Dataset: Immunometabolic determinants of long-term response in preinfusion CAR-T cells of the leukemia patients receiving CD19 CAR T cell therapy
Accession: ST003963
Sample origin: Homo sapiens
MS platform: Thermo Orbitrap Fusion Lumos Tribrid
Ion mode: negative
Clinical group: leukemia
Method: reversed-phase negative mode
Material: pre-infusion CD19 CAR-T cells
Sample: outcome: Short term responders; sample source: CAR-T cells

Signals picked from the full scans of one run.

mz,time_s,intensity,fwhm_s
191.9289,7,1.1e5,11
474.7600,7,1.1e5,10
324.8352,7,9.3e4,11
350.8691,7,7.2e4,8
347.8728,7,5.7e4,10
406.8475,7,5.1e4,21
136.9100,7,3.1e5,18
182.8971,7,1.9e5,15
258.9160,7,1.8e5,26
671.6505,7,1.6e5,13
138.9071,7,1.0e5,18
467.8027,7,5.0e4,10
202.0580,8,4.0e5,2
201.6836,8,1.8e5,11
178.2933,8,7.5e4,10
102.9337,8,5.9e4,44
582.7152,8,5.7e4,9
152.0356,8,5.5e4,28
199.8883,8,4.9e4,19
137.0358,8,8.8e4,49
525.7168,8,5.3e4,11
202.4764,9,1.0e5,10
325.8336,9,7.5e4,14
654.6457,9,6.6e4,12
112.0154,9,6.2e4,45
436.7848,9,5.4e4,13
154.0149,9,5.1e4,28
599.7177,9,3.9e5,12
146.9237,9,2.1e5,47
597.7223,9,1.0e5,13
362.7843,9,9.6e4,10
148.9190,9,8.5e4,43
170.8712,9,7.9e4,21
126.8812,9,6.5e4,20
117.9288,10,2.8e5,5
494.7903,10,1.1e5,21
194.9248,10,9.8e4,44
598.7209,10,8.3e4,9
667.7056,11,1.0e5,13
443.7580,11,8.2e4,17
137.0246,11,6.3e4,48
126.9052,11,2.8e5,30
127.0151,11,1.9e5,52
451.7917,11,1.6e5,14
656.7158,11,1.2e5,18
202.0289,11,7.5e4,8
116.0354,11,6.8e4,46
566.7208,11,5.3e4,15
202.1195,11,5.1e4,5
202.0612,12,3.5e5,24
111.0201,12,1.4e5,51
466.7947,12,1.4e5,19
601.7181,12,1.3e5,15
420.7897,12,7.8e4,20
202.0344,12,7.4e4,7
115.0151,12,5.1e4,48
455.7875,12,2.1e5,27
263.8663,12,1.4e5,26
452.7904,12,1.0e5,19
299.8250,12,6.5e4,27
149.0246,12,6.5e4,31
519.7787,12,5.4e4,19
202.0530,13,1.9e5,4
113.0245,13,7.8e4,48
716.6457,13,6.6e4,14
603.7147,13,5.6e4,19
202.0580,13,2.3e5,5
297.8275,13,1.6e5,25
197.8911,13,1.2e5,21
201.6860,13,1.1e5,6
117.0194,13,1.0e5,49
570.7147,13,9.2e4,20
123.0089,13,5.9e4,46
159.8871,13,5.5e4,23
521.7743,14,2.6e5,18
457.7837,14,8.6e4,31
523.7746,14,7.1e4,33
217.8609,14,6.5e4,41
162.0423,14,5.2e4,47
153.9003,15,5.3e4,17
135.9022,15,1.7e5,5
129.0195,15,9.4e4,50
375.8437,16,1.8e5,34
131.0351,16,1.1e5,49
246.8639,16,7.1e4,32
465.7872,17,6.3e4,27
496.7892,17,1.2e5,29
644.7153,17,6.2e4,20
202.4738,18,1.1e5,14
134.8655,19,3.8e5,17
136.8631,19,1.4e5,17
611.7177,19,6.6e4,23
290.8539,19,2.0e5,35
112.9994,20,3.5e5,4
201.6860,20,1.0e5,8
145.0508,20,9.4e4,49
511.7924,20,5.8e4,22
348.8596,21,8.6e4,34
187.8892,23,6.6e4,42
229.8745,23,6.0e4,37
308.8571,23,5.5e4,24
164.8958,23,5.9e4,44
469.7813,24,2.8e5,36
143.9357,24,1.0e5,38
566.7717,24,6.9e4,33
441.7865,24,5.3e4,33
118.9270,25,1.6e5,16
407.7815,25,1.4e5,32
615.7119,25,9.7e4,33
184.8900,25,6.1e4,40
123.9466,25,3.9e5,3
112.9994,25,3.4e5,3
492.7713,25,6.6e4,28
467.7861,25,5.5e4,31
197.9034,26,3.7e5,28
202.0581,26,2.3e5,15
199.9005,26,1.3e5,28
159.8603,26,7.3e4,23
141.9127,26,5.7e4,38
158.8933,26,5.6e4,42
233.1546,26,5.0e4,48
274.8589,27,7.4e4,36
209.9267,27,1.3e5,35
223.9020,27,8.9e4,27
202.0376,27,6.2e4,10
135.9021,28,3.7e5,29
112.9994,28,3.2e5,3
137.8992,28,1.1e5,28
159.8941,29,9.2e4,43
162.8937,29,1.3e5,44
285.9087,29,1.3e5,39
227.8945,30,4.0e5,29
217.8655,30,3.2e5,23
125.8733,30,1.7e5,23
127.8704,30,1.1e5,22
207.0506,30,5.3e4,45
123.9466,31,3.4e5,5
112.9994,31,3.2e5,8
239.9031,31,2.5e5,39
157.8633,31,1.1e5,23
156.8951,31,9.1e4,44
190.8888,31,9.0e4,45
224.9214,31,8.5e4,26
122.8943,31,8.3e4,26
161.8942,31,6.6e4,38
201.9990,31,5.6e4,23
233.9309,32,3.9e5,38
252.9163,32,3.1e5,25
242.8875,32,1.3e5,22
160.8929,32,8.6e4,46
395.7809,32,8.0e4,37
188.8881,32,5.3e4,41
205.9352,33,1.3e5,39
502.7805,33,7.4e4,29
118.9270,33,1.9e5,10
202.0543,33,1.2e5,9
219.8625,33,5.1e4,24
192.9292,35,2.0e5,48
237.9306,35,1.0e5,38
116.9324,35,6.5e4,39
257.9137,36,8.3e4,39
116.9307,36,8.1e4,20
123.9465,36,2.7e5,6
114.9342,37,2.9e5,25
198.9376,37,1.2e5,46
353.8559,37,1.1e5,23
207.8364,38,1.5e5,16
329.8386,38,8.7e4,20
251.8222,38,5.8e4,19
197.8087,38,5.4e4,9
209.8333,38,5.1e4,17
420.8413,39,2.9e5,25
241.8922,39,7.5e4,34
377.8442,39,5.9e4,24
112.9993,39,2.9e5,2
202.0486,39,7.0e4,5
112.9858,40,3.7e5,45
118.9328,40,6.6e4,35
446.7660,41,6.8e4,18
463.7683,41,5.3e4,22
236.9290,41,2.5e5,38
101.9412,41,1.7e5,34
311.8521,41,1.1e5,32
145.9240,41,5.2e4,20
114.9342,42,3.1e5,4
309.8567,42,3.0e5,34
378.7786,42,2.6e5,19
500.7848,42,2.0e5,31
350.8585,42,1.7e5,27
163.9416,42,8.4e4,38
123.9466,43,2.9e5,9
216.8537,43,1.7e5,29
205.8390,43,1.6e5,16
278.8533,43,1.1e5,29
356.8307,43,9.7e4,25
259.8561,43,7.7e4,28
324.8588,43,7.5e4,23
174.8640,43,6.3e4,32
488.8286,43,5.1e4,17
218.8533,43,4.9e4,37
100.9337,43,2.5e5,13
112.9994,44,3.0e5,19
132.9236,44,2.0e5,15
163.8977,44,1.0e5,17
147.9471,44,7.4e4,19
100.9337,45,3.1e5,6
119.9076,45,1.0e5,17
320.8875,45,1.9e5,8
174.9265,45,7.0e4,19
421.8381,46,1.8e5,6
482.8118,46,1.5e5,6
436.8667,46,9.1e4,5
375.8315,46,8.6e4,6
466.8341,47,3.3e5,6
434.8674,47,1.6e5,5
202.0518,47,1.5e5,5
202.0433,47,1.1e5,6
347.8367,47,1.0e5,6
535.8202,47,1.0e5,5
322.8870,47,8.5e4,6
504.8688,47,7.3e4,4
265.8774,47,7.0e4,6
130.9367,47,6.9e4,19
422.8866,47,6.0e4,5
580.8146,47,5.4e4,5
502.9182,47,5.0e4,3
501.9211,47,5.0e4,4
418.8928,47,2.5e5,5
519.8445,47,1.8e5,5
102.9888,47,1.4e5,7
262.9302,47,1.0e5,5
532.8741,47,9.8e4,5
273.9110,47,9.5e4,6
246.9599,47,9.0e4,6
314.8615,47,8.9e4,5
276.9540,47,6.6e4,5
136.8918,47,6.1e4,12
361.8911,47,5.4e4,5
428.8416,47,5.0e4,3
146.9614,48,3.2e5,7
388.9375,48,1.6e5,5
308.9056,48,1.1e5,6
391.8092,48,8.0e4,6
150.9471,48,7.9e4,6
344.8900,48,6.9e4,4
317.9173,48,6.9e4,6
505.8655,48,6.7e4,4
264.9275,48,6.3e4,5
191.9468,48,6.2e4,6
386.9396,48,4.0e5,5
405.8642,48,3.6e5,5
246.8866,48,2.3e5,6
289.9492,48,2.1e5,5
387.9408,48,1.7e5,5
134.8948,48,1.7e5,14
148.9500,48,1.7e5,6
291.8838,48,1.6e5,6
131.9846,48,1.6e5,6
516.8972,48,1.6e5,5
503.8671,48,1.4e5,5
184.9036,48,1.3e5,7
298.8841,48,1.2e5,5
175.9689,48,1.2e5,6
290.9492,48,9.4e4,6
202.0342,48,9.2e4,6
164.9276,48,9.0e4,6
596.7922,48,7.7e4,5
548.8490,48,7.2e4,5
231.9165,48,7.1e4,6
437.8143,48,6.8e4,6
244.9640,48,6.7e4,5
537.8175,48,6.7e4,5
291.9470,48,6.5e4,5
551.7954,48,5.9e4,5
305.9268,48,5.9e4,5
360.8672,48,5.4e4,5
345.8910,48,5.1e4,6
132.9236,49,3.0e5,2
116.9213,49,8.2e4,14
178.9493,49,7.2e4,6
156.9632,49,6.6e4,6
343.8940,49,3.4e5,2
356.9243,49,2.5e5,2
340.9466,49,1.9e5,2
470.9046,49,1.9e5,5
457.8745,49,1.8e5,5
473.8515,49,1.2e5,6
486.8816,49,9.5e4,2
489.8258,49,9.2e4,2
342.9446,49,6.7e4,2
366.8714,49,5.3e4,3
374.8966,49,5.2e4,2
118.9664,49,5.1e4,6
479.8687,50,2.7e5,2
420.8417,50,2.3e5,3
303.9130,50,1.4e5,8
329.8389,50,9.6e4,2
252.8910,50,8.8e4,3
298.8965,50,8.7e4,2
326.9038,50,3.2e5,5
184.9165,50,2.5e5,3
200.9671,50,2.1e5,3
328.9045,50,1.7e5,3
258.9161,50,1.5e5,3
464.8790,50,1.4e5,3
764.8475,50,1.3e5,3
297.9009,50,1.1e5,3
786.8440,51,4.0e5,3
478.8487,51,3.9e5,4
838.8546,51,3.7e5,3
575.8644,51,3.6e5,5
546.8364,51,3.5e5,4
501.8638,51,3.3e5,5
711.8384,51,3.1e5,4
396.8921,51,3.1e5,4
462.8795,51,2.9e5,5
666.8425,51,2.8e5,3
614.8242,51,2.8e5,5
854.8309,51,2.8e5,3
598.8547,51,2.6e5,3
530.8667,51,2.5e5,4
433.8762,51,2.3e5,5
274.8860,51,2.3e5,4
922.8205,51,1.9e5,2
906.8418,51,1.8e5,2
569.8514,51,1.7e5,4
600.8552,51,1.6e5,3
668.8431,51,1.6e5,3
532.8668,51,1.3e5,2
781.8641,52,3.3e5,3
747.8709,52,3.3e5,2
849.8522,52,3.3e5,3
755.8584,52,2.9e5,2
713.8776,52,2.9e5,3
151.0710,52,2.8e5,50
721.8653,52,2.8e5,2
857.8399,52,2.5e5,3
891.8339,52,2.4e5,2
789.8522,52,2.4e5,3
954.7618,52,2.1e5,3
682.8117,52,2.1e5,3
802.8170,52,1.7e5,3
128.0355,52,1.5e5,50
161.0458,52,1.5e5,48
797.8393,52,1.4e5,2
832.8350,52,1.2e5,2
917.8405,52,2.7e5,3
779.8251,52,2.5e5,4
820.3375,52,2.4e5,4
737.8369,52,2.3e5,3
925.8290,52,2.1e5,3
734.8294,52,2.0e5,3
886.7747,52,1.9e5,5
847.8115,52,1.8e5,4
1027.8063,52,1.8e5,3
993.8155,52,1.6e5,2
941.7997,52,1.6e5,3
816.3600,52,1.5e5,3
580.8658,52,1.4e5,3
782.3678,52,1.1e5,2
951.8343,53,3.5e5,3
854.3313,53,3.3e5,3
839.8187,53,3.0e5,4
201.6803,53,2.8e5,5
888.3266,53,2.1e5,3
771.8310,53,2.1e5,5
873.8126,53,2.0e5,3
750.8001,53,1.7e5,3
1035.7985,53,1.6e5,2
1022.7518,53,1.4e5,3
933.8147,53,1.0e5,2
1042.8200,53,2.2e5,5
922.3185,53,1.6e5,3
1081.2857,54,2.4e5,3
1251.4381,54,3.9e5,3
1138.7918,54,3.7e5,2
877.3261,54,3.6e5,2
246.9455,54,3.5e5,5
1189.1101,54,2.9e5,3
1427.4148,54,2.9e5,2
1007.4739,54,2.8e5,3
1386.7327,54,2.7e5,3
1478.0681,54,2.6e5,3
1065.4830,54,2.6e5,3
809.3381,54,2.5e5,3
518.8961,54,2.4e5,3
586.8835,54,2.2e5,4
991.8120,54,1.8e5,4
824.8113,55,3.8e5,5
1345.2532,55,3.7e5,3
892.7972,55,3.6e5,2
688.8352,55,3.5e5,4
756.8222,55,3.4e5,5
1324.7476,55,3.4e5,3
722.8582,55,3.3e5,2
552.8593,55,2.8e5,3
974.4964,55,2.7e5,3
923.8230,56,2.9e5,5
318.8512,57,3.5e5,3
556.7236,57,3.1e5,2
